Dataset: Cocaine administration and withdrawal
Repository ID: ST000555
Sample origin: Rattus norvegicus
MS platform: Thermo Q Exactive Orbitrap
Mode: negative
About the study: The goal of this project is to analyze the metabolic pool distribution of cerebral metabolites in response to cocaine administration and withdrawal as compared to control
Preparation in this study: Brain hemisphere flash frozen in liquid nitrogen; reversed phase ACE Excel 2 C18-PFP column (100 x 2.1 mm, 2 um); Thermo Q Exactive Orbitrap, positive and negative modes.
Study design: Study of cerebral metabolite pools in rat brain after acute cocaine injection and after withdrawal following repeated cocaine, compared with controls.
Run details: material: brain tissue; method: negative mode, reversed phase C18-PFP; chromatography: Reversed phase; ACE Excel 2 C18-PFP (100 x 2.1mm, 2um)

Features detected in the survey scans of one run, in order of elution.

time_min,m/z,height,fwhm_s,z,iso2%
6.00,578.6,1.2e4,3,-,-
6.00,959.7,1.0e4,7,-,-
6.00,631.6,1.0e4,3,-,-
6.00,350.4,9.7e3,3,-,-
6.00,617.5,9.5e3,6,-,-
6.00,780.8,8.3e3,4,-,-
6.00,611.2,7.7e3,14,-,-
6.00,137.0,6.6e3,4,-,-
6.01,903.6,3.2e4,6,-,-
6.01,738.3,2.9e4,10,-,-
6.01,414.9,2.4e4,6,-,-
6.01,684.9,2.1e4,7,-,-
6.01,853.3,1.8e4,3,-,-
6.01,541.1,1.8e4,2,-,-
6.01,944.4,1.7e4,9,-,-
6.01,707.5,1.6e4,2,-,-
6.01,985.8,1.6e4,4,-,-
6.01,771.8,1.6e4,3,-,-
6.01,754.2,1.4e4,3,-,-
6.01,981.0,1.4e4,4,-,-
6.01,732.7,1.3e4,5,-,-
6.01,645.1,1.2e4,3,-,-
6.01,382.7,1.0e4,2,-,-
6.01,681.2,1.0e4,5,-,-
6.01,590.8,8.3e3,3,-,-
6.01,721.6,8.2e3,4,-,-
6.01,997.6,7.5e3,3,-,-
6.01,308.3,6.5e3,5,-,-
6.01,495.4,6.1e3,5,-,-
6.02,363.4,2.3e4,3,-,-
6.02,637.2,1.6e4,5,1,-
6.02,892.4,1.2e4,3,-,-
6.02,609.1,1.1e4,7,-,-
6.02,732.5,1.1e4,8,1,-
6.02,113.0,1.1e4,4,-,-
6.02,711.1,1.0e4,8,-,-
6.02,894.7,7.8e3,2,-,-
6.02,846.4,1.3e4,3,1,-
6.03,824.2,1.7e4,3,-,-
6.03,508.5,1.2e4,4,-,-
